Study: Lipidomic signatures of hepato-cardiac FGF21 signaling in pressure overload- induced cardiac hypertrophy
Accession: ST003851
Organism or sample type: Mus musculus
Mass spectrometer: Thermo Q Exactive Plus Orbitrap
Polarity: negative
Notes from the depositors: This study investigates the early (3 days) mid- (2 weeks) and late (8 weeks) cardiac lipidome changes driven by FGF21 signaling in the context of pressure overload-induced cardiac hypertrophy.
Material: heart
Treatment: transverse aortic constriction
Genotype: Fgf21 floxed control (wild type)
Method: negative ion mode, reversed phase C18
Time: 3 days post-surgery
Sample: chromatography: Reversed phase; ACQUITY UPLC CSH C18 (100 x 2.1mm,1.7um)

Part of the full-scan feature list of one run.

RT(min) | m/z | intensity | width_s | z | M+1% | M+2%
14.24 | 190.9928 | 7.8e4 | 15 | - | - | -
14.24 | 440.9989 | 7.8e4 | 15 | - | - | -
14.24 | 565.0124 | 7.6e4 | 35 | - | - | -
14.24 | 581.0242 | 7.0e4 | 12 | - | - | -
14.25 | 778.5889 | 2.4e5 | 4 | 1 | 58 | -
14.25 | 1052.7707 | 2.4e5 | 6 | 1 | 83 | 26
14.25 | 650.6103 | 1.9e5 | 3 | - | - | -
14.25 | 226.9945 | 1.7e5 | 80 | - | - | -
14.25 | 200.9973 | 1.4e5 | 250 | - | - | -
14.25 | 206.9880 | 1.1e5 | 65 | - | - | -
14.25 | 784.6237 | 1.0e5 | 5 | - | - | -
14.25 | 365.0049 | 8.7e4 | 10 | - | - | -
14.25 | 913.6101 | 8.0e4 | 3 | - | - | -
14.25 | 245.0040 | 7.5e4 | 13 | - | - | -
14.25 | 593.0438 | 7.3e4 | 299 | - | - | -
14.25 | 318.9827 | 7.0e4 | 8 | - | - | -
14.25 | 397.0113 | 6.6e4 | 42 | - | - | -
14.25 | 495.0291 | 6.5e4 | 49 | - | - | -
14.27 | 924.6774 | 1.6e5 | 4 | 1 | 46 | -
14.27 | 218.9880 | 1.5e5 | 7 | - | - | -
14.27 | 419.0330 | 1.3e5 | 23 | - | - | -
14.27 | 295.0015 | 7.6e4 | 50 | - | - | -
14.28 | 718.6369 | 2.9e5 | 4 | 1 | 45 | -
14.28 | 395.0155 | 6.9e4 | 43 | - | - | -
14.28 | 547.0585 | 6.5e4 | 82 | - | - | -
14.29 | 1057.7497 | 2.6e5 | 5 | 1 | 86 | 31
14.32 | 876.6504 | 1.6e5 | 4 | 1 | 44 | -
14.33 | 714.6089 | 1.6e5 | 3 | - | - | -
14.33 | 804.6046 | 1.6e5 | 4 | 1 | 55 | -
14.33 | 339.0092 | 9.8e4 | 32 | - | - | -
14.34 | 684.5881 | 1.9e5 | 3 | 1 | 54 | -
14.34 | 180.9884 | 1.4e5 | 166 | - | - | -
14.34 | 746.5418 | 1.1e5 | 3 | - | - | -
14.34 | 212.9972 | 9.1e4 | 6 | - | - | -
14.34 | 262.9954 | 8.2e4 | 35 | - | - | -
14.34 | 670.5827 | 7.1e4 | 2 | - | - | -
14.35 | 857.6768 | 1.2e5 | 12 | - | - | -
14.36 | 984.7449 | 1.5e5 | 6 | 1 | 53 | -
14.37 | 198.9410 | 1.6e5 | 110 | - | - | -
14.39 | 212.9974 | 7.6e4 | 6 | - | - | -
14.43 | 808.6156 | 2.5e5 | 3 | 1 | 67 | -
14.43 | 711.6279 | 8.3e4 | 3 | - | - | -
14.44 | 245.0041 | 6.7e4 | 13 | - | - | -
14.45 | 782.5988 | 2.7e5 | 4 | 1 | 48 | -
14.45 | 685.6116 | 7.9e4 | 3 | - | - | -
14.46 | 858.7055 | 1.3e5 | 3 | - | - | -
14.47 | 199.8504 | 2.3e5 | 12 | - | - | -
14.47 | 902.6878 | 7.7e4 | 10 | 1 | 58 | -
14.51 | 192.8555 | 2.2e5 | 12 | - | - | -
14.51 | 729.6376 | 7.9e4 | 3 | - | - | -
14.51 | 212.9974 | 7.6e4 | 19 | - | - | -
14.52 | 748.6084 | 2.6e5 | 4 | - | - | -
14.52 | 220.8869 | 2.2e5 | 11 | - | - | -
14.52 | 222.8840 | 1.5e5 | 10 | - | - | -
14.52 | 792.6041 | 1.2e5 | 4 | - | - | -
14.54 | 814.6348 | 3.2e5 | 5 | 1 | 53 | -
14.54 | 784.6240 | 2.6e5 | 7 | 1 | 46 | -
14.54 | 852.6506 | 1.6e5 | 5 | 1 | 56 | -
14.54 | 758.6085 | 1.3e5 | 6 | - | - | -
14.54 | 810.6395 | 9.7e4 | 5 | - | - | -
14.54 | 209.8222 | 9.4e4 | 7 | - | - | -
14.54 | 747.4988 | 8.7e4 | 41 | - | - | -
14.54 | 481.3332 | 7.8e4 | 11 | - | - | -
14.57 | 637.5901 | 2.9e5 | 10 | - | - | -
14.57 | 259.9012 | 2.8e5 | 21 | - | - | -
14.57 | 216.8799 | 2.8e5 | 7 | - | - | -
14.57 | 161.9125 | 2.8e5 | 5 | - | - | -
14.57 | 341.8582 | 2.2e5 | 6 | - | - | -
14.57 | 168.8352 | 2.2e5 | 5 | - | - | -
14.57 | 172.8292 | 2.2e5 | 5 | - | - | -
14.57 | 155.8645 | 2.1e5 | 7 | - | - | -
14.57 | 301.9561 | 2.1e5 | 7 | - | - | -
14.57 | 202.8565 | 2.1e5 | 22 | - | - | -
14.57 | 1035.7655 | 2.0e5 | 5 | 1 | 76 | -
14.57 | 340.9410 | 1.9e5 | 6 | - | - | -
14.57 | 342.8559 | 1.9e5 | 6 | - | - | -
14.57 | 217.9005 | 1.8e5 | 5 | - | - | -
14.57 | 221.8293 | 1.8e5 | 6 | - | - | -
14.57 | 171.8843 | 1.8e5 | 9 | - | - | -
14.57 | 219.8748 | 1.7e5 | 8 | - | - | -
14.57 | 197.8514 | 1.5e5 | 6 | - | - | -
14.57 | 195.8544 | 1.3e5 | 6 | - | - | -
14.57 | 581.5275 | 1.2e5 | 11 | 1 | 36 | -
14.57 | 256.9066 | 1.1e5 | 30 | - | - | -
14.57 | 307.9047 | 9.3e4 | 9 | - | - | -
14.57 | 874.6924 | 9.1e4 | 8 | - | - | -
14.57 | 287.9041 | 8.9e4 | 7 | - | - | -
14.57 | 216.8456 | 8.8e4 | 6 | - | - | -
14.57 | 260.8993 | 8.6e4 | 15 | - | - | -
14.57 | 194.9235 | 8.0e4 | 91 | - | - | -
14.57 | 379.2697 | 8.0e4 | 7 | - | - | -
14.57 | 194.8526 | 7.6e4 | 7 | - | - | -
14.57 | 157.8998 | 7.5e4 | 9 | - | - | -
14.57 | 343.8536 | 6.9e4 | 7 | - | - | -
14.57 | 210.9161 | 6.6e4 | 18 | - | - | -
14.58 | 220.8325 | 1.4e5 | 7 | - | - | -
14.58 | 340.8603 | 9.4e4 | 5 | - | - | -
14.58 | 189.8606 | 8.5e4 | 8 | - | - | -
14.58 | 218.8755 | 8.0e4 | 6 | - | - | -
14.58 | 314.8663 | 7.8e4 | 17 | - | - | -
14.58 | 198.9036 | 7.2e4 | 17 | - | - | -
14.58 | 723.4987 | 6.6e4 | 45 | - | - | -
14.58 | 226.9089 | 6.6e4 | 21 | - | - | -
14.58 | 173.8814 | 6.5e4 | 9 | - | - | -
14.58 | 615.0463 | 6.5e4 | 86 | - | - | -
14.58 | 229.8613 | 6.4e4 | 11 | - | - | -
14.61 | 723.6272 | 7.9e4 | 2 | - | - | -
14.62 | 820.6147 | 1.8e5 | 4 | 1 | 56 | -
14.63 | 786.6399 | 1.4e5 | 6 | 1 | 56 | -
14.64 | 152.9958 | 6.6e4 | 9 | - | - | -
14.64 | 795.4807 | 1.1e5 | 5 | 2 | 91 | -
14.67 | 878.6667 | 7.1e4 | 4 | - | - | -
14.68 | 763.6050 | 1.5e5 | 4 | 1 | 61 | -
14.69 | 1004.7710 | 9.7e4 | 5 | 1 | 67 | -
14.69 | 245.0045 | 6.6e4 | 16 | - | - | -
14.69 | 850.5621 | 6.5e4 | 43 | - | - | -
14.70 | 890.6877 | 2.3e5 | 9 | 1 | 65 | 13
14.70 | 483.0091 | 7.4e4 | 20 | - | - | -
14.71 | 887.7246 | 2.4e5 | 6 | 1 | 49 | -
14.72 | 916.7035 | 3.1e5 | 8 | 1 | 55 | 18
14.72 | 779.5999 | 2.0e5 | 7 | 1 | 68 | 23
14.72 | 202.9389 | 1.9e5 | 79 | - | - | -
14.73 | 796.6145 | 9.7e4 | 4 | 1 | 68 | -
14.76 | 720.6527 | 2.8e5 | 4 | 1 | 45 | -
14.76 | 652.6264 | 1.6e5 | 3 | - | - | -
14.76 | 698.6139 | 1.5e5 | 3 | - | - | -
14.76 | 1467.9349 | 1.0e5 | 5 | 1 | 106 | -
14.77 | 212.9975 | 9.0e4 | 6 | - | - | -
14.79 | 726.6631 | 9.8e4 | 4 | - | - | -
14.80 | 1012.7753 | 2.1e5 | 7 | 1 | 66 | 28
14.80 | 762.6239 | 1.8e5 | 4 | 1 | 70 | -
14.80 | 806.6197 | 1.0e5 | 4 | - | - | -
14.80 | 974.8233 | 9.8e4 | 3 | - | - | -
14.80 | 431.0164 | 8.7e4 | 6 | - | - | -
14.81 | 649.6266 | 2.1e5 | 3 | - | - | -
14.81 | 648.6236 | 1.9e5 | 4 | - | - | -
14.81 | 473.2832 | 1.6e5 | 11 | 1 | 35 | -
14.81 | 1038.7915 | 1.3e5 | 5 | 1 | 60 | -
14.81 | 985.7493 | 9.5e4 | 4 | 1 | 76 | -
14.81 | 747.6310 | 8.0e4 | 6 | - | - | -
14.81 | 463.0232 | 7.3e4 | 36 | - | - | -
14.81 | 413.0062 | 6.5e4 | 37 | - | - | -
14.82 | 648.6333 | 2.5e5 | 3 | 1 | 37 | -
14.82 | 1096.8008 | 2.0e5 | 3 | - | - | -
14.82 | 678.6416 | 1.7e5 | 3 | 1 | 33 | -
14.82 | 1011.7654 | 1.0e5 | 9 | - | - | -
14.82 | 746.4729 | 9.0e4 | 5 | 2 | 98 | -
14.83 | 1028.7696 | 7.6e4 | 3 | 1 | 94 | -
14.85 | 682.6367 | 1.4e5 | 3 | 1 | 46 | -
14.86 | 742.6407 | 1.0e5 | 3 | 1 | 48 | -
14.88 | 609.5584 | 1.5e5 | 11 | - | - | -
14.89 | 581.5273 | 1.3e5 | 10 | - | - | -
14.89 | 817.6522 | 1.0e5 | 3 | - | - | -
14.90 | 1037.7813 | 8.9e4 | 6 | - | - | -
14.92 | 218.9881 | 1.0e5 | 22 | - | - | -
14.94 | 1156.7277 | 7.9e4 | 3 | 1 | 87 | -
14.95 | 1056.8027 | 2.6e5 | 4 | 1 | 73 | 24
14.95 | 1393.9190 | 7.3e4 | 7 | 1 | 96 | -
14.96 | 1419.9355 | 2.4e5 | 5 | 1 | 88 | 38
14.97 | 734.4725 | 1.2e5 | 5 | 2 | 78 | -
14.97 | 759.4804 | 1.2e5 | 4 | 2 | 102 | -
14.97 | 793.6156 | 9.1e4 | 2 | - | - | -
14.97 | 722.4719 | 8.4e4 | 5 | 2 | 85 | -
15.01 | 258.9009 | 8.9e4 | 3 | - | - | -
15.04 | 740.6787 | 9.0e4 | 4 | 1 | 36 | -
15.06 | 232.9617 | 1.3e5 | 3 | - | - | -
15.06 | 879.4594 | 1.2e5 | 6 | 1 | 52 | -
15.07 | 822.6298 | 6.7e4 | 3 | - | - | -
15.09 | 779.5819 | 1.2e5 | 4 | - | - | -
15.09 | 1032.8021 | 7.0e4 | 5 | 1 | 75 | -
15.11 | 696.6524 | 1.2e5 | 4 | 1 | 57 | -
15.15 | 1483.9654 | 1.5e5 | 5 | 1 | 89 | 56
15.15 | 258.9009 | 7.9e4 | 9 | - | - | -
15.16 | 735.4797 | 1.9e5 | 6 | 2 | 92 | -
15.16 | 222.8838 | 1.2e5 | 4 | - | - | -
15.17 | 200.8580 | 3.0e5 | 7 | - | - | -
15.18 | 1040.8064 | 1.3e5 | 6 | 1 | 55 | -
15.20 | 1013.7799 | 1.3e5 | 3 | 1 | 62 | -
15.20 | 710.4718 | 1.3e5 | 5 | 2 | 70 | -
15.22 | 1469.9460 | 3.2e5 | 6 | 1 | 104 | -
15.24 | 1119.7096 | 1.2e5 | 2 | - | - | -
15.24 | 1476.4229 | 6.7e4 | 4 | 2 | 200 | -
15.25 | 710.6675 | 8.4e4 | 4 | - | - | -
15.25 | 726.6447 | 6.6e4 | 3 | - | - | -
15.26 | 232.9617 | 1.9e5 | 6 | - | - | -
15.26 | 695.4664 | 7.4e4 | 7 | 1 | 43 | -
15.27 | 680.6566 | 7.6e4 | 3 | - | - | -
15.30 | 1181.3393 | 1.2e5 | 3 | 2 | 75 | -
15.34 | 1409.9506 | 1.2e5 | 6 | 1 | 71 | 37
15.36 | 1435.9663 | 2.8e5 | 6 | 1 | 95 | 43
15.41 | 1461.9809 | 1.8e5 | 7 | 1 | 83 | 42
15.41 | 473.2830 | 1.5e5 | 21 | - | - | -
15.41 | 201.8582 | 1.1e5 | 7 | - | - | -
15.41 | 405.0172 | 9.7e4 | 13 | - | - | -
15.42 | 258.9010 | 1.4e5 | 8 | - | - | -
15.42 | 218.9880 | 1.0e5 | 7 | - | - | -
15.42 | 212.9102 | 8.1e4 | 6 | - | - | -
15.42 | 747.4983 | 7.4e4 | 38 | - | - | -
15.43 | 308.9982 | 7.1e4 | 11 | - | - | -
15.43 | 303.0076 | 6.8e4 | 23 | - | - | -
15.44 | 220.8868 | 1.8e5 | 3 | - | - | -
15.44 | 273.0170 | 9.2e4 | 8 | - | - | -
15.45 | 1485.9803 | 8.6e4 | 7 | 1 | 115 | 68
15.46 | 192.9885 | 9.0e4 | 11 | - | - | -
15.47 | 711.4797 | 1.5e5 | 6 | - | - | -
15.47 | 481.3328 | 8.9e4 | 17 | - | - | -
15.49 | 1455.9662 | 2.2e5 | 4 | 1 | 83 | 36
15.49 | 1427.9791 | 8.9e4 | 7 | - | - | -
15.49 | 1478.4396 | 6.5e4 | 3 | 2 | 169 | -
15.50 | 1481.9824 | 1.2e5 | 4 | 1 | 81 | 48
15.50 | 711.9813 | 1.2e5 | 8 | 2 | 47 | -
15.50 | 1200.3572 | 6.4e4 | 3 | 2 | 72 | -
15.52 | 1479.4411 | 8.7e4 | 5 | - | - | -
15.53 | 920.7726 | 1.0e5 | 3 | 1 | 60 | -
15.54 | 232.9617 | 1.4e5 | 5 | - | - | -
15.55 | 831.4593 | 1.1e5 | 8 | 1 | 49 | -
15.55 | 833.4753 | 8.5e4 | 7 | - | - | -
15.57 | 946.7879 | 1.8e5 | 3 | 1 | 56 | -
15.58 | 749.4948 | 2.7e5 | 6 | 2 | 97 | -
15.61 | 220.8867 | 2.7e5 | 3 | - | - | -
15.61 | 762.5033 | 1.1e5 | 7 | 1 | 56 | -
15.62 | 1411.9658 | 9.5e4 | 8 | 1 | 93 | -
15.64 | 1437.9817 | 2.8e5 | 6 | 1 | 73 | 43
15.64 | 218.9880 | 1.0e5 | 17 | - | - | -
15.64 | 763.0053 | 9.6e4 | 6 | - | - | -
15.65 | 1224.8948 | 1.0e5 | 7 | 1 | 88 | -
15.67 | 1198.8801 | 1.7e5 | 8 | 1 | 81 | 33
15.69 | 220.8868 | 2.4e5 | 4 | - | - | -
15.69 | 222.8839 | 1.7e5 | 4 | - | - | -
15.70 | 862.6860 | 8.0e4 | 5 | 1 | 60 | -
15.71 | 245.0038 | 6.8e4 | 4 | - | - | -
15.72 | 258.9009 | 1.5e5 | 12 | - | - | -
15.72 | 1407.9726 | 1.0e5 | 5 | 1 | 89 | 48
15.72 | 1433.9860 | 6.4e4 | 5 | 1 | 99 | -
15.74 | 1373.9494 | 7.9e4 | 6 | 1 | 91 | -
15.75 | 473.2831 | 1.5e5 | 9 | 1 | 27 | -
15.76 | 712.4876 | 1.5e5 | 5 | 2 | 71 | -
15.76 | 1242.9044 | 6.4e4 | 8 | 1 | 99 | -
15.77 | 1457.9839 | 1.9e5 | 7 | 1 | 92 | 69
15.80 | 218.9879 | 9.6e4 | 4 | - | - | -
15.82 | 738.5034 | 2.9e5 | 10 | 2 | 93 | -
15.84 | 1484.0013 | 1.5e5 | 10 | 1 | 99 | 57
15.84 | 833.4750 | 9.1e4 | 6 | - | - | -
15.85 | 740.0083 | 7.4e4 | 8 | - | - | -
15.91 | 1413.9821 | 1.1e5 | 7 | 1 | 87 | 35
15.92 | 1100.8284 | 1.1e5 | 8 | 1 | 60 | -
15.92 | 751.5105 | 7.3e4 | 6 | 2 | 103 | -
15.93 | 948.8038 | 9.7e4 | 2 | 1 | 62 | -
15.93 | 724.4878 | 9.4e4 | 6 | - | - | -
15.94 | 1439.9976 | 1.9e5 | 8 | 1 | 95 | 42
15.98 | 974.8201 | 1.6e5 | 3 | 1 | 77 | -
15.98 | 201.8582 | 1.2e5 | 8 | - | - | -
15.98 | 180.8585 | 8.5e4 | 6 | - | - | -
15.98 | 243.9530 | 8.4e4 | 5 | - | - | -
15.98 | 153.8674 | 7.7e4 | 6 | - | - | -
15.98 | 219.8323 | 7.3e4 | 5 | - | - | -
16.00 | 1226.9107 | 1.5e5 | 7 | 1 | 84 | 47
16.00 | 1375.9654 | 1.0e5 | 6 | 1 | 98 | 37
16.00 | 1409.9870 | 8.1e4 | 7 | 1 | 74 | 43
16.02 | 218.9881 | 9.2e4 | 9 | - | - | -
16.05 | 1436.0022 | 8.6e4 | 8 | 1 | 90 | 41
16.13 | 1486.0168 | 1.4e5 | 6 | 1 | 100 | 51
16.13 | 739.5114 | 1.0e5 | 4 | 1 | 46 | -
16.16 | 988.8353 | 7.7e4 | 3 | 1 | 70 | -
16.22 | 1415.9978 | 8.3e4 | 10 | 1 | 97 | -
16.22 | 340.2040 | 8.0e4 | 24 | - | - | -
16.22 | 311.1640 | 7.4e4 | 25 | - | - | -
16.23 | 297.1534 | 2.1e5 | 34 | - | - | -
16.23 | 1442.0137 | 1.6e5 | 7 | 1 | 104 | 39
16.23 | 326.1884 | 1.4e5 | 12 | - | - | -
16.23 | 179.8591 | 8.8e4 | 11 | - | - | -
16.23 | 1468.0283 | 8.2e4 | 8 | 1 | 89 | -
16.25 | 739.5109 | 2.2e5 | 5 | 2 | 81 | -
16.25 | 177.8590 | 1.4e5 | 9 | - | - | -
16.25 | 673.4824 | 1.3e5 | 58 | - | - | -
16.25 | 199.8502 | 1.2e5 | 5 | - | - | -
16.25 | 174.8599 | 1.2e5 | 10 | - | - | -
16.25 | 178.8577 | 1.2e5 | 6 | - | - | -
16.25 | 164.8880 | 8.7e4 | 8 | - | - | -
16.25 | 340.8602 | 8.0e4 | 8 | - | - | -
16.25 | 172.8309 | 7.9e4 | 7 | - | - | -
16.25 | 752.5191 | 7.5e4 | 7 | - | - | -
16.25 | 176.8584 | 6.9e4 | 8 | - | - | -
16.25 | 164.8375 | 6.5e4 | 7 | - | - | -
16.27 | 222.8839 | 3.2e5 | 14 | - | - | -
16.27 | 167.8333 | 3.1e5 | 4 | - | - | -
16.27 | 168.8351 | 2.6e5 | 5 | - | - | -
16.27 | 172.8292 | 2.2e5 | 5 | - | - | -
16.27 | 726.5032 | 2.1e5 | 5 | 2 | 81 | -
16.27 | 217.8777 | 2.0e5 | 5 | - | - | -
16.27 | 180.8585 | 1.9e5 | 10 | - | - | -
16.27 | 198.8636 | 1.9e5 | 6 | - | - | -
16.27 | 234.8196 | 1.9e5 | 6 | - | - | -
16.27 | 156.9799 | 1.8e5 | 145 | - | - | -
16.27 | 191.8577 | 1.6e5 | 5 | - | - | -
16.27 | 259.9012 | 1.6e5 | 5 | - | - | -
16.27 | 162.8413 | 1.5e5 | 6 | - | - | -
16.27 | 713.4960 | 1.5e5 | 5 | 2 | 72 | -
16.27 | 724.4879 | 1.4e5 | 4 | 2 | 73 | -
16.27 | 160.9727 | 1.3e5 | 12 | - | - | -
16.27 | 202.8564 | 1.2e5 | 5 | - | - | -
16.27 | 218.8752 | 1.2e5 | 6 | - | - | -
16.27 | 342.8559 | 1.1e5 | 7 | - | - | -
16.27 | 194.9050 | 1.0e5 | 8 | - | - | -
16.27 | 244.8972 | 1.0e5 | 5 | - | - | -
16.27 | 341.8580 | 9.7e4 | 8 | - | - | -
16.27 | 174.8279 | 9.7e4 | 4 | - | - | -
16.27 | 220.8725 | 9.6e4 | 4 | - | - | -
16.27 | 191.8558 | 9.5e4 | 5 | - | - | -
16.27 | 738.5036 | 9.2e4 | 5 | 2 | 133 | -
16.27 | 182.8606 | 8.6e4 | 9 | - | - | -
16.27 | 162.8872 | 8.4e4 | 7 | - | - | -
16.27 | 193.8532 | 8.3e4 | 7 | - | - | -
16.27 | 171.8842 | 8.2e4 | 6 | - | - | -
16.27 | 197.8514 | 8.1e4 | 5 | - | - | -
16.27 | 174.8267 | 8.0e4 | 4 | - | - | -
16.27 | 194.8526 | 7.9e4 | 6 | - | - | -
16.27 | 160.8915 | 7.6e4 | 9 | - | - | -
16.27 | 699.4984 | 6.9e4 | 19 | - | - | -
16.27 | 197.0023 | 6.8e4 | 62 | - | - | -
16.27 | 381.0202 | 6.7e4 | 31 | - | - | -
16.27 | 275.1658 | 6.6e4 | 6 | - | - | -
16.27 | 158.8893 | 6.5e4 | 4 | - | - | -
16.27 | 183.8969 | 6.5e4 | 7 | - | - | -
16.29 | 723.4983 | 8.1e4 | 51 | - | - | -
16.31 | 182.8556 | 6.8e4 | 32 | - | - | -
16.32 | 701.4955 | 2.5e5 | 5 | 2 | 81 | -
16.32 | 1425.9800 | 1.7e5 | 6 | 1 | 85 | -
16.32 | 714.5023 | 1.1e5 | 8 | - | - | -
16.33 | 976.8357 | 1.7e5 | 4 | 1 | 95 | -
16.33 | 312.1727 | 1.0e5 | 24 | - | - | -
16.36 | 1458.0349 | 1.9e5 | 10 | - | - | -
16.37 | 1002.8517 | 1.1e5 | 4 | 1 | 59 | -
16.40 | 1482.0432 | 2.0e5 | 10 | 1 | 89 | 44
16.41 | 1459.0380 | 6.5e4 | 10 | - | - | -
16.46 | 199.8501 | 1.2e5 | 5 | - | - | -
16.50 | 155.8644 | 2.5e5 | 60 | - | - | -
16.50 | 1418.0129 | 9.0e4 | 7 | 1 | 92 | -
16.51 | 990.8510 | 1.2e5 | 3 | 1 | 60 | -
16.51 | 902.8200 | 9.2e4 | 4 | - | - | -
16.57 | 173.0808 | 1.3e5 | 10 | - | - | -
16.57 | 701.4954 | 8.2e4 | 3 | 2 | 84 | -
16.57 | 739.0046 | 6.5e4 | 5 | - | - | -
16.58 | 193.9258 | 3.1e5 | 20 | - | - | -
16.58 | 194.8525 | 2.9e5 | 12 | - | - | -
16.58 | 218.8770 | 2.8e5 | 8 | - | - | -
16.58 | 162.8413 | 2.7e5 | 6 | - | - | -
16.58 | 220.8725 | 2.6e5 | 14 | - | - | -
16.58 | 164.8383 | 2.5e5 | 6 | - | - | -
16.58 | 201.9400 | 2.5e5 | 13 | - | - | -
16.58 | 198.9410 | 2.4e5 | 19 | - | - | -
16.58 | 174.8279 | 2.2e5 | 7 | - | - | -
16.58 | 242.1761 | 2.0e5 | 6 | - | - | -
16.58 | 197.9623 | 1.9e5 | 5 | - | - | -
16.58 | 187.0966 | 1.9e5 | 6 | - | - | -
16.58 | 191.8559 | 1.9e5 | 13 | - | - | -
16.58 | 342.8557 | 1.8e5 | 6 | - | - | -
16.58 | 193.8528 | 1.7e5 | 7 | - | - | -
16.58 | 173.8680 | 1.6e5 | 4 | - | - | -
16.58 | 341.8581 | 1.5e5 | 7 | - | - | -
16.58 | 183.8969 | 1.5e5 | 6 | - | - | -
16.58 | 261.9143 | 1.4e5 | 6 | - | - | -
16.58 | 275.1658 | 1.4e5 | 4 | - | - | -
16.58 | 206.9417 | 1.4e5 | 33 | - | - | -
16.58 | 340.8602 | 1.4e5 | 5 | - | - | -
16.58 | 724.4869 | 1.3e5 | 4 | 2 | 78 | -
16.58 | 164.8880 | 1.2e5 | 7 | - | - | -
16.58 | 215.0919 | 1.2e5 | 8 | - | - | -
16.58 | 196.9007 | 1.2e5 | 4 | - | - | -
16.58 | 174.8262 | 1.2e5 | 6 | - | - | -
16.58 | 201.1124 | 1.1e5 | 7 | - | - | -
16.58 | 175.8650 | 1.0e5 | 5 | - | - | -
16.58 | 723.4798 | 1.0e5 | 4 | 2 | 86 | -
16.58 | 256.9065 | 1.0e5 | 36 | - | - | -
16.58 | 156.8937 | 9.8e4 | 6 | - | - | -
16.58 | 159.0651 | 9.3e4 | 6 | - | - | -
16.58 | 715.0055 | 9.2e4 | 7 | - | - | -
16.58 | 351.0092 | 8.8e4 | 23 | - | - | -
16.58 | 176.8250 | 8.4e4 | 5 | - | - | -
16.58 | 180.9723 | 8.3e4 | 5 | - | - | -
16.58 | 156.8970 | 7.7e4 | 11 | - | - | -
16.58 | 243.1602 | 7.6e4 | 8 | - | - | -
16.58 | 194.9234 | 7.6e4 | 20 | - | - | -
16.58 | 245.1030 | 7.4e4 | 7 | - | - | -
16.58 | 727.5106 | 7.3e4 | 3 | - | - | -
16.58 | 169.8303 | 7.3e4 | 5 | - | - | -
16.58 | 162.8872 | 7.1e4 | 8 | - | - | -
16.58 | 331.8293 | 7.1e4 | 4 | - | - | -
16.58 | 166.8354 | 7.0e4 | 6 | - | - | -
16.58 | 273.1348 | 6.6e4 | 23 | - | - | -
16.58 | 747.4986 | 6.4e4 | 58 | - | - | -
16.60 | 202.8564 | 2.0e5 | 19 | - | - | -
16.60 | 174.9550 | 1.8e5 | 25 | - | - | -
16.60 | 198.8963 | 1.2e5 | 7 | - | - | -
16.60 | 162.8923 | 1.1e5 | 13 | - | - | -
16.60 | 166.8338 | 9.8e4 | 6 | - | - | -
16.60 | 332.8272 | 7.8e4 | 9 | - | - | -
16.60 | 159.8927 | 7.3e4 | 16 | - | - | -
16.62 | 178.8576 | 1.0e5 | 4 | - | - | -
16.63 | 433.0121 | 7.5e4 | 107 | - | - | -
